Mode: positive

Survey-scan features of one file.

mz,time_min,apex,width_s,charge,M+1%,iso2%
688.671,16.22,1.5e2,30,-,-,-
698.626,16.22,1.5e2,11,-,-,-
412.388,16.22,1.0e2,24,-,-,-
700.669,16.22,9.8e1,5,-,-,-
696.627,16.22,9.7e1,4,-,-,-
653.568,16.22,8.8e1,3,-,-,-
469.357,16.22,7.1e1,4,-,-,-
617.483,16.22,6.6e1,4,-,-,-
402.296,16.22,5.8e1,5,-,-,-
517.453,16.23,2.0e2,91,-,-,-
584.512,16.23,2.0e2,13,-,-,-
451.402,16.23,1.9e2,46,-,-,-
425.382,16.23,1.7e2,37,-,-,-
377.296,16.23,1.3e2,12,-,-,-
541.450,16.23,1.2e2,8,-,-,-
357.266,16.23,1.1e2,8,-,-,-
471.369,16.23,9.7e1,13,-,-,-
553.442,16.23,7.6e1,3,-,-,-
103.962,16.23,7.3e1,22,-,-,-
747.569,16.23,7.1e1,3,-,-,-
406.351,16.23,6.9e1,8,-,-,-
703.695,16.23,5.5e1,8,-,-,-
102.094,16.23,4.9e1,4,-,-,-
497.488,16.24,1.8e2,23,-,-,-
658.628,16.24,1.8e2,28,-,-,-
661.641,16.24,1.2e2,15,-,-,-
686.658,16.24,1.1e2,7,-,-,-
677.659,16.24,1.1e2,5,-,-,-
673.632,16.24,9.9e1,6,-,-,-
282.283,16.24,8.4e1,13,-,-,-
186.988,16.24,6.4e1,11,-,-,-
744.565,16.24,5.9e1,4,-,-,-
481.348,16.24,5.0e1,4,-,-,-
720.733,16.24,4.8e1,11,-,-,-
741.443,16.24,4.7e1,5,-,-,-
384.361,16.24,4.7e1,10,-,-,-
752.686,16.24,4.5e1,5,-,-,-
619.599,16.24,1.9e2,5,-,-,-
485.397,16.24,1.5e2,5,-,-,-
421.358,16.24,1.4e2,48,-,-,-
456.449,16.24,1.1e2,7,-,-,-
354.303,16.24,9.2e1,8,-,-,-
596.499,16.24,8.5e1,4,-,-,-
444.360,16.24,7.8e1,15,-,-,-
458.369,16.24,7.7e1,4,-,-,-
691.692,16.24,7.6e1,10,-,-,-
660.505,16.24,7.0e1,10,-,-,-
631.604,16.25,1.8e2,2,-,-,-
460.384,16.25,1.3e2,8,-,-,-
443.344,16.25,1.2e2,10,-,-,-
921.717,16.25,9.4e1,9,-,-,-
696.644,16.25,9.3e1,5,-,-,-
403.304,16.25,8.3e1,10,-,-,-
701.661,16.25,8.2e1,13,-,-,-
671.628,16.25,7.7e1,4,-,-,-
689.678,16.25,7.5e1,23,-,-,-
477.414,16.26,1.9e2,4,-,-,-
674.657,16.26,1.9e2,22,-,-,-
488.418,16.26,1.6e2,20,-,-,-
459.367,16.26,1.6e2,40,-,-,-
682.618,16.26,1.2e2,3,-,-,-
540.443,16.26,8.9e1,10,-,-,-
395.348,16.26,7.5e1,14,-,-,-
485.502,16.26,7.4e1,5,-,-,-
747.583,16.26,6.6e1,2,-,-,-
398.372,16.26,6.4e1,11,-,-,-
598.642,16.26,5.5e1,4,-,-,-
351.278,16.26,4.6e1,5,-,-,-
617.582,16.27,1.9e2,10,-,-,-
641.565,16.27,1.2e2,13,-,-,-
513.527,16.27,1.2e2,23,-,-,-
583.495,16.27,9.5e1,6,-,-,-
703.541,16.27,7.0e1,4,-,-,-
716.707,16.27,6.8e1,7,1,61,-
932.645,16.27,6.5e1,5,-,-,-
642.215,16.27,5.6e1,3,-,-,-
445.343,16.28,2.0e2,10,-,-,-
484.489,16.28,1.8e2,21,-,-,-
697.445,16.28,1.6e2,5,1,45,-
335.283,16.28,1.2e2,9,-,-,-
357.270,16.28,1.1e2,19,-,-,-
366.322,16.28,1.1e2,23,-,-,-
457.360,16.28,1.0e2,53,-,-,-
415.313,16.28,8.2e1,28,-,-,-
378.311,16.28,6.3e1,9,-,-,-
660.493,16.28,5.8e1,5,-,-,-
557.476,16.29,1.7e2,8,-,-,-
647.621,16.29,1.6e2,8,-,-,-
569.472,16.29,1.2e2,10,-,-,-
663.657,16.29,1.2e2,11,-,-,-
353.294,16.29,1.1e2,16,-,-,-
500.527,16.29,7.0e1,4,-,-,-
511.394,16.29,6.9e1,3,-,-,-
405.330,16.29,6.5e1,4,-,-,-
395.342,16.29,6.3e1,5,-,-,-
182.977,16.29,6.0e1,3,-,-,-
382.347,16.29,5.9e1,8,-,-,-
716.562,16.29,1.0e2,5,-,-,-
666.691,16.29,1.0e2,6,-,-,-
710.631,16.29,8.5e1,7,-,-,-
102.090,16.29,8.1e1,3,-,-,-
703.688,16.29,5.3e1,2,-,-,-
516.451,16.30,1.8e2,5,-,-,-
672.636,16.30,1.7e2,16,-,-,-
645.605,16.30,1.4e2,4,-,-,-
627.575,16.30,1.1e2,7,-,-,-
572.432,16.30,1.0e2,6,-,-,-
611.531,16.30,8.9e1,5,-,-,-
354.296,16.30,8.0e1,6,-,-,-
964.737,16.30,6.3e1,6,-,-,-
291.257,16.30,5.6e1,12,-,-,-
458.471,16.30,5.0e1,6,-,-,-
631.588,16.31,1.6e2,5,-,-,-
527.543,16.31,1.1e2,7,-,-,-
746.575,16.31,1.0e2,13,-,-,-
392.315,16.31,8.5e1,12,-,-,-
369.322,16.31,6.7e1,6,-,-,-
455.412,16.32,2.0e2,3,-,-,-
449.388,16.32,1.9e2,57,-,-,-
613.539,16.32,1.4e2,8,-,-,-
499.408,16.32,1.1e2,3,-,-,-
394.349,16.32,1.0e2,48,-,-,-
606.295,16.32,9.7e1,4,-,-,-
427.397,16.32,9.6e1,16,-,-,-
420.364,16.32,9.1e1,18,-,-,-
458.374,16.32,7.6e1,17,-,-,-
612.650,16.32,7.2e1,4,-,-,-
667.696,16.32,5.7e1,4,-,-,-
375.275,16.32,5.7e1,6,-,-,-
447.370,16.33,1.9e2,53,-,-,-
467.423,16.33,1.9e2,5,-,-,-
585.502,16.33,1.6e2,9,-,-,-
637.640,16.33,1.5e2,18,-,-,-
624.545,16.33,1.4e2,7,-,-,-
367.310,16.33,1.2e2,11,-,-,-
456.455,16.33,1.2e2,4,-,-,-
611.627,16.33,9.9e1,8,-,-,-
714.686,16.33,7.8e1,3,-,-,-
349.289,16.33,6.8e1,10,-,-,-
341.293,16.33,5.2e1,5,-,-,-
387.275,16.33,4.8e1,14,-,-,-
543.461,16.34,1.8e2,5,-,-,-
411.368,16.34,1.2e2,25,-,-,-
597.622,16.34,9.8e1,7,-,-,-
653.673,16.34,8.3e1,4,-,-,-
742.704,16.34,6.6e1,5,-,-,-
414.408,16.34,5.4e1,5,-,-,-
693.694,16.34,5.3e1,4,-,-,-
730.702,16.34,5.0e1,6,-,-,-
474.405,16.35,1.4e2,33,-,-,-
433.353,16.35,1.2e2,8,-,-,-
419.345,16.35,1.2e2,4,-,-,-
696.635,16.35,1.1e2,5,-,-,-
659.627,16.35,9.8e1,4,-,-,-
637.519,16.35,9.4e1,4,-,-,-
689.522,16.35,6.2e1,10,-,-,-
760.585,16.35,5.0e1,8,-,-,-
343.308,16.35,4.5e1,13,-,-,-
465.414,16.35,1.9e2,5,-,-,-
633.607,16.35,1.8e2,10,-,-,-
920.702,16.35,1.7e2,7,1,63,37
698.629,16.35,1.3e2,3,-,-,-
702.680,16.35,1.2e2,6,-,-,-
556.581,16.35,1.1e2,7,-,-,-
355.305,16.35,9.9e1,22,-,-,-
500.517,16.35,8.6e1,4,-,-,-
685.638,16.35,7.1e1,5,-,-,-
638.657,16.36,2.0e2,6,-,-,-
676.665,16.36,1.8e2,20,-,-,-
453.417,16.36,1.5e2,5,-,-,-
439.396,16.36,1.4e2,12,-,-,-
513.414,16.36,1.3e2,10,-,-,-
433.359,16.36,1.2e2,9,-,-,-
541.446,16.36,1.2e2,8,-,-,-
665.675,16.36,9.0e1,4,-,-,-
442.438,16.36,8.6e1,25,-,-,-
368.323,16.36,7.6e1,20,-,-,-
701.678,16.36,6.8e1,4,-,-,-
428.415,16.36,6.5e1,7,-,-,-
691.694,16.36,6.0e1,5,-,-,-
395.351,16.36,5.6e1,4,-,-,-
472.489,16.36,5.1e1,4,-,-,-
670.601,16.37,2.0e2,7,-,-,-
609.616,16.37,1.6e2,3,-,-,-
629.576,16.37,1.4e2,12,-,-,-
625.646,16.37,9.9e1,6,-,-,-
567.458,16.37,9.4e1,4,-,-,-
584.611,16.37,9.4e1,10,-,-,-
704.702,16.37,9.3e1,3,1,62,-
402.309,16.37,5.6e1,7,-,-,-
370.342,16.37,4.6e1,10,-,-,-
529.439,16.38,2.0e2,6,-,-,-
619.596,16.38,1.8e2,10,-,-,-
876.661,16.38,1.7e2,7,1,48,-
469.451,16.38,1.2e2,7,-,-,-
696.618,16.38,1.1e2,7,-,-,-
921.719,16.38,9.1e1,7,-,-,-
570.603,16.38,8.7e1,9,-,-,-
442.358,16.38,6.4e1,7,-,-,-
313.246,16.38,4.6e1,11,-,-,-
